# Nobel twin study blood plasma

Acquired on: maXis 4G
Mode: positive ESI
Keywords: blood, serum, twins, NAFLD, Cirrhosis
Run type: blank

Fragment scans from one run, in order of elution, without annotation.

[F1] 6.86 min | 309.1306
strong (>30%): 309.131
medium (5-30%): 85.100 101.059 111.081 122.086 123.112 130.926 155.106 167.068 195.067 202.008 216.985 221.095 251.123 252.084 263.978 282.021 307.114

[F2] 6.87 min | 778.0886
strong (>30%): 693.994 736.033
medium (5-30%): 134.993 231.996 270.934 299.099 353.971 398.009 412.907 429.942 471.176 556.005 575.808 582.110 641.793 695.007 713.023 778.089

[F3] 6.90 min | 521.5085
strong (>30%): 498.489 507.495
medium (5-30%): 80.945 136.970 194.018 206.995 229.917 262.971 300.907 360.028 367.225 404.089 466.272 498.710 498.998 506.197 508.709 516.455

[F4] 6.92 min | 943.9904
strong (>30%): 943.994
medium (5-30%): 120.082 165.014 169.017 175.980 206.054 243.980 262.988 271.848 306.845 387.043 464.454 522.230 560.059 652.846 746.937 789.394 813.492

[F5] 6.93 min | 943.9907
strong (>30%): 943.992
medium (5-30%): 175.041 205.077 243.306 288.870 296.875 304.819 354.837 378.992 383.050 390.028 397.856 507.497 633.011 648.960 684.888 787.117 837.074

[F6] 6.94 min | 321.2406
strong (>30%): 319.225 321.239
medium (5-30%): 162.955 190.063 193.118 194.030 202.109 217.068 243.288 244.060 256.954 269.036 279.037 280.316 295.013 304.144 310.972 319.059

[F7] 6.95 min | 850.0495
strong (>30%): 808.001
medium (5-30%): 175.986 227.927 245.930 302.731 647.156 675.977 807.746 809.017 850.046
weak (<5%): 246.926 247.929 252.044 299.931 451.954 459.165 635.992 705.027

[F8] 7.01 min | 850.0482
strong (>30%): 808.001
medium (5-30%): 227.930 245.939 248.915 808.998 850.047
weak (<5%): 199.942 246.922 299.922 313.928 319.926 367.113 396.195 451.947 563.968 696.599 711.011 827.135

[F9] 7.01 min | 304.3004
strong (>30%): 304.302
medium (5-30%): 87.079 91.051 113.059 117.091 132.962 137.130 171.017 178.991 191.030 212.240 213.009 237.028 249.095 251.172 253.054 282.942 302.299

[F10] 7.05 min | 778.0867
strong (>30%): 693.999
medium (5-30%): 110.060 150.984 210.938 225.931 297.937 355.023 356.071 361.228 502.869 503.962 505.239 646.329 647.004 660.345 676.010 699.225 736.049

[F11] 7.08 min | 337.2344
strong (>30%): 249.187 337.239
medium (5-30%): 132.967 141.006 144.028 173.077 195.021 195.097 209.107 221.154 226.030 234.163 237.062 277.119 279.181 301.180 325.114 335.218

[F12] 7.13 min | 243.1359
strong (>30%): 243.136
medium (5-30%): 84.058 85.030 113.088 162.003 163.981 168.056 177.009 183.171 185.041 197.008 209.081 211.112 223.209 227.047 241.228
weak (<5%): 201.002 225.235

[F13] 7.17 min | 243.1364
strong (>30%): 243.136
medium (5-30%): 85.029 113.060 136.972 144.002 159.969 163.067 172.968 174.989 188.150 193.081 205.930 206.032 209.159 211.013 214.082 228.143 232.916

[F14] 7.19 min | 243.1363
strong (>30%): 243.139
medium (5-30%): 84.961 96.090 97.992 117.022 141.961 159.971 162.165 162.976 179.956 189.042 189.940 195.041 202.896 204.000 206.939 207.013 219.015

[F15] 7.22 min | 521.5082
strong (>30%): 498.493 507.496
medium (5-30%): 153.035 237.145 269.210 286.059 320.884 321.245 325.026 344.881 363.191 364.203 391.045 430.698 452.494 464.509 468.477 477.998

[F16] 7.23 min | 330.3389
strong (>30%): 330.337
medium (5-30%): 83.088 121.030 125.093 136.975 137.060 139.000 141.031 150.056 151.150 157.031 174.094 205.103 235.064 243.082 261.226 275.207 312.326

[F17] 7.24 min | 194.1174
strong (>30%): 194.120
medium (5-30%): 86.033 132.983 135.044 152.086 158.999 166.091 170.961 176.079 191.022 192.065
weak (<5%): 165.043

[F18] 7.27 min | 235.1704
strong (>30%): 235.172
medium (5-30%): 77.004 80.939 99.079 108.957 113.940 128.987 131.975 132.962 157.965 166.028 177.013 179.103 192.965 206.072 211.987 215.947 221.987

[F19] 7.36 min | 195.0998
strong (>30%): 86.004 108.092 134.963 135.049 135.114 136.046 153.975 155.953 166.108 170.975 173.014 176.054 195.096
medium (5-30%): 149.058 179.082 186.997 188.921

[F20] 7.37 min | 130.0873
strong (>30%): 130.089
medium (5-30%): 87.044 97.022 113.964 127.013
weak (<5%): 127.059

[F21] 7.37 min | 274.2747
strong (>30%): 274.276
medium (5-30%): 113.100 116.992 148.022 157.018 167.056 191.011 204.113 207.071 209.110 228.931 229.992 230.893 233.073 249.993 250.031 253.993 268.940

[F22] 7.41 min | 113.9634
strong (>30%): 113.964
medium (5-30%): 90.020 97.065 100.003

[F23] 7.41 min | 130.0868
strong (>30%): 130.086
medium (5-30%): 84.080

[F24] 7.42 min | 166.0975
strong (>30%): 84.960 125.985 162.008 166.101
medium (5-30%): 83.937 102.970 107.053 121.043 123.016 124.089 131.069 132.074 135.008 142.967 143.997 148.090 150.064 163.086

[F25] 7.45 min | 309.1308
strong (>30%): 309.132
medium (5-30%): 106.067 117.999 153.148 155.086 188.971 210.970 217.018 242.877 243.153 248.142 250.018 251.196 257.010 283.001 288.048 306.888 307.205

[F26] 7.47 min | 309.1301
strong (>30%): 307.208 309.134
medium (5-30%): 82.944 97.102 118.995 139.081 146.916 182.101 197.044 203.063 221.042 251.207 252.060 254.244 273.092 289.192 291.195 307.267

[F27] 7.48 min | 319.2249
strong (>30%): 319.223
medium (5-30%): 80.948 83.023 148.056 163.027 171.015 185.017 188.922 214.022 216.911 227.934 243.984 252.903 255.128 257.156 258.251 271.908 290.077

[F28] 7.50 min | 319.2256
strong (>30%): 317.212 319.226
medium (5-30%): 93.071 123.118 132.963 178.026 185.049 186.010 187.070 191.020 197.008 202.972 206.933 224.043 251.010 256.057 278.823 283.149

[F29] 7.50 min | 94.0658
strong (>30%): 94.065
medium (5-30%): 82.536 89.040 91.544
weak (<5%): 80.676

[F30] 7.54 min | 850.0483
strong (>30%): 807.998
medium (5-30%): 236.959 254.975 319.932 655.977 809.001 810.017 850.041
weak (<5%): 139.118 155.000 228.919 230.923 245.932 278.966 359.938 675.968 676.004 676.986

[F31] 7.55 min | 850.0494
strong (>30%): 808.006
medium (5-30%): 308.969 675.989 808.951 809.002 850.046
weak (<5%): 173.992 225.933 248.919 261.017 296.855 328.939 451.020 464.933 563.956 588.384 695.008 836.624

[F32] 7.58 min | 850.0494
strong (>30%): 808.002
medium (5-30%): 299.927 523.956 675.982 807.846 809.002 847.535 850.050
weak (<5%): 165.943 175.986 226.972 232.916 249.267 509.794 574.948 585.320 810.014 846.547

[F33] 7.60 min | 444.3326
strong (>30%): 89.059 315.182 427.309 444.327
medium (5-30%): 121.064 133.082 149.096 183.179 209.123 233.188 248.932 271.156 277.219 278.229 279.153 316.180 357.036 428.328

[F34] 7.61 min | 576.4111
strong (>30%): 576.410
medium (5-30%): 89.060 119.050 133.085 147.079 165.091 233.193 243.121 277.216 447.257 559.388 560.388 561.396
weak (<5%): 157.016 175.098 247.042 341.203 558.495

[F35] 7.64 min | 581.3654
strong (>30%): 581.365
medium (5-30%): 140.918 205.086 224.053 307.987 352.263 385.115 559.498
weak (<5%): 209.102 215.040 219.021 259.118 259.171 303.938 407.211 453.180 479.127 554.006

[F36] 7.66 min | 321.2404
strong (>30%): 319.227 321.241
medium (5-30%): 149.013 153.053 175.104 221.114 243.135 299.121 309.146
weak (<5%): 205.943 208.126 211.014 214.962 228.885 261.062 269.067 281.145 302.121

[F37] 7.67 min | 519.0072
strong (>30%): 507.500
medium (5-30%): 110.055 114.951 132.991 194.025 196.857 261.010 276.879 308.055 322.934 340.696 375.806 395.484 419.048 466.260 498.494 499.001 510.007

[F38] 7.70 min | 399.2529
strong (>30%): 143.013 199.074 299.162 399.259
medium (5-30%): 109.133 135.009 143.101 146.014 185.053 195.042 228.133 235.126 242.090 262.924 271.150 373.180 382.256 383.274

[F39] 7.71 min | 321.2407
strong (>30%): 319.222 321.245
medium (5-30%): 95.079 168.862 169.067 181.125 182.950 186.931 195.099 206.998 223.012 249.097 254.006 263.192 267.050 275.122 284.033 297.188

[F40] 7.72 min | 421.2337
strong (>30%): 421.237
medium (5-30%): 132.966 136.010 146.983 246.882 251.014 254.124 257.104 268.894 277.221 282.922 314.914 321.145 339.119 357.086 377.053 403.192 419.083

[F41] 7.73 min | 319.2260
strong (>30%): 83.085 143.024 191.020 196.963 203.072 205.186 219.075 239.101 253.912 280.212 290.061 297.017 317.193
medium (5-30%): 317.278

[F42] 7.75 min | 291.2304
strong (>30%): 291.230
medium (5-30%): 84.957 105.054 121.017 124.036 138.010 139.010 175.960 177.090 190.065 214.974 215.129 227.018 257.758 267.015
weak (<5%): 163.206 185.220 283.791

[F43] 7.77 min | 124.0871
strong (>30%): 124.086
medium (5-30%): 123.089 123.121 124.037

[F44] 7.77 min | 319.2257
strong (>30%): 319.227
medium (5-30%): 95.086 97.068 163.904 193.046 208.023 211.025 218.995 244.086 256.992 259.164 261.931 277.215 281.766 282.958 317.204
weak (<5%): 202.945 215.998

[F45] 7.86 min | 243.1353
strong (>30%): 243.135
medium (5-30%): 97.973 101.060 102.968 142.972 175.986 183.141 183.181 201.115 202.133 203.024 203.103 210.130 213.014 219.016 221.008 236.112 241.075

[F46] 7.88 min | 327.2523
strong (>30%): 327.250
medium (5-30%): 77.002 95.047 121.017 147.080 166.091 170.996 178.042 185.052 185.084 205.035 227.039 245.073 261.098 272.104 289.169 300.818 311.277

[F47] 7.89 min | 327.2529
strong (>30%): 327.251
medium (5-30%): 77.006 81.006 109.068 112.993 151.147 164.951 174.990 228.121 253.168 254.068 270.858 285.261 285.946 299.088 309.146 311.227 318.003

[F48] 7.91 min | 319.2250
strong (>30%): 319.229
medium (5-30%): 89.060 102.094 123.124 151.147 188.044 197.016 215.781 217.054 223.060 257.907 259.121 279.205 281.180 284.994 285.184 314.386 317.120

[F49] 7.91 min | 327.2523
strong (>30%): 327.254
medium (5-30%): 77.004 95.015 112.991 142.917 190.123 209.010 210.917 245.151 249.260 254.150 256.986 259.845 271.933 280.946 299.190 309.208 310.310

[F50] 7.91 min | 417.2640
strong (>30%): 415.303 417.262
medium (5-30%): 133.105 149.013 170.033 188.044 201.009 217.045 232.982 246.868 252.071 265.063 267.908 321.091 342.990 345.026 383.261 415.044

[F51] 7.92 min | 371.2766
strong (>30%): 371.278
medium (5-30%): 134.009 143.014 205.961 221.119 223.031 236.020 241.176 256.094 258.960 261.021 269.005 341.256 349.341 350.860 353.961 354.979 369.293

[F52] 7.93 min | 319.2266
strong (>30%): 319.229
medium (5-30%): 135.120 137.005 153.059 163.071 179.069 183.034 194.885 198.934 200.025 207.922 219.045 220.083 222.986 235.071 261.034 299.118 317.211

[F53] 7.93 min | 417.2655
strong (>30%): 415.303
medium (5-30%): 110.107 116.999 157.024 184.089 186.066 213.098 225.995 235.054 235.111 245.103 248.865 253.133 268.829 281.966 377.790 384.269 415.252

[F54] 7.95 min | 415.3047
strong (>30%): 415.304
medium (5-30%): 107.087 143.010 163.096 172.046 174.969 187.005 207.070 241.122 253.061 284.859 295.126 299.991 303.694 307.258 329.180 358.812 362.236

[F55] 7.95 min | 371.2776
strong (>30%): 371.277
medium (5-30%): 77.005 95.015 113.077 151.933 167.004 188.085 192.078 217.077 224.213 257.014 282.090 285.185 305.226 329.288 331.295 355.071 369.269

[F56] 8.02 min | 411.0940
strong (>30%): 411.096
medium (5-30%): 81.073
weak (<5%): 80.949 114.953 135.117 153.092 182.914 208.030 214.061 223.044 224.060 269.075 299.120 353.083 385.062 387.067 391.186 406.008

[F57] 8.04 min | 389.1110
strong (>30%): 167.055 223.064 224.066 225.046 297.089
medium (5-30%): 85.102 149.045 150.046 168.058 191.000 207.035 226.047 227.038 228.024 281.048 286.988 299.060 345.247

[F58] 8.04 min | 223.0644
strong (>30%): 107.966 113.955 131.975 141.936 141.964 149.029 157.014 165.067 167.054 173.034 187.972 188.126 198.959 206.140 207.148 208.104 209.013 213.983

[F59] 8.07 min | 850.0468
strong (>30%): 808.005
medium (5-30%): 132.035 175.987 210.915 230.931 232.920 238.954 245.933 247.932 266.927 299.927 523.959 563.970 583.973 675.982 808.993 850.044
weak (<5%): 391.938

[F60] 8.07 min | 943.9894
strong (>30%): 943.991
medium (5-30%): 151.047 220.886 230.017 251.201 258.998 261.038 268.156 275.033 328.958 346.879 348.879 356.915 399.128 483.973 524.886 730.401 940.004

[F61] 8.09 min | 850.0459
strong (>30%): 807.998
medium (5-30%): 317.936 320.923 337.952 675.988 693.985 809.014 850.050
weak (<5%): 189.075 228.114 256.979 262.118 319.222 400.257 420.478 570.361 676.999 765.092

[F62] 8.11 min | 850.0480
strong (>30%): 808.002
medium (5-30%): 248.917 675.988 809.009 850.041
weak (<5%): 155.982 183.952 235.977 245.938 246.937 345.196 411.942 485.946 544.922 563.975 666.469 676.990 808.419

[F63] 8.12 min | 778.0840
strong (>30%): 693.992
medium (5-30%): 129.104 204.954 222.890 226.974 249.149 257.086 371.151 383.078 405.232 411.889 415.088 433.197 480.803 531.038 554.779 636.197 736.051

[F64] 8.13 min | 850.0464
strong (>30%): 808.000 850.045
medium (5-30%): 227.930 248.915 809.000
weak (<5%): 228.914 236.954 245.942 256.893 258.962 310.864 320.911 415.230 440.974 675.741 675.967 678.974 808.093

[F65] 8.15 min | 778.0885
strong (>30%): 693.993
medium (5-30%): 141.001 189.092 192.001 230.899 269.133 286.872 298.748 358.971 362.924 383.251 397.843 399.256 405.199 417.177 458.214 463.776 547.396

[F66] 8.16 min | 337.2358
strong (>30%): 337.238
medium (5-30%): 109.026 137.061 139.039 165.086 179.068 179.112 190.981 225.147 237.148 242.949 249.177 252.140 255.104 261.013 326.163 331.020 335.215

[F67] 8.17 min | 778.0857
strong (>30%): 693.999 736.035 778.080
medium (5-30%): 161.020 173.959 230.923 239.003 256.085 299.728 302.056 308.944 317.928 429.893 536.196 561.961 596.750 677.190 706.281

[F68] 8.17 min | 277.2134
strong (>30%): 90.978 113.058 114.923 121.102 132.962 152.115 157.046 185.006 188.966 191.061 211.983 214.055 221.120 229.995 237.133 256.050 271.021 273.140

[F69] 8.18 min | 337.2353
strong (>30%): 123.041 153.056 337.237
medium (5-30%): 111.118 125.021 137.056 165.061 167.069 179.069 179.108 208.100 215.032 233.084 249.051 256.843 273.032 280.054 297.126

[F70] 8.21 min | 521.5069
strong (>30%): 498.493 507.497
medium (5-30%): 131.012 148.165 150.979 153.000 179.067 188.000 273.007 328.050 373.071 381.221 407.463 449.236 493.545 501.743 508.618 516.504

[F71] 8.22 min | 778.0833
strong (>30%): 693.995
medium (5-30%): 216.952 239.065 250.905 279.020 292.222 307.197 317.931 371.117 396.741 407.111 509.125 517.117 522.974 554.988 654.478 736.038 737.045

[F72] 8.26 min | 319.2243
strong (>30%): 319.223
medium (5-30%): 84.962 92.984 114.928 142.945 184.097 200.066 203.043 217.020 225.113 228.164 257.117 259.057 260.121 276.995 299.102 310.190 317.020

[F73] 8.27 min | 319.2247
strong (>30%): 319.227
medium (5-30%): 168.997 317.208
weak (<5%): 154.985 184.021 207.031 215.024 237.114 246.119 256.245 266.920 268.865 269.145 277.225 300.174 302.967 312.960 317.173

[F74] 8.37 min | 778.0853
strong (>30%): 693.988 694.986
medium (5-30%): 222.021 225.916 244.879 248.919 293.944 305.245 358.071 378.975 452.916 534.783 561.962 670.275 695.992 736.041 775.167 778.090
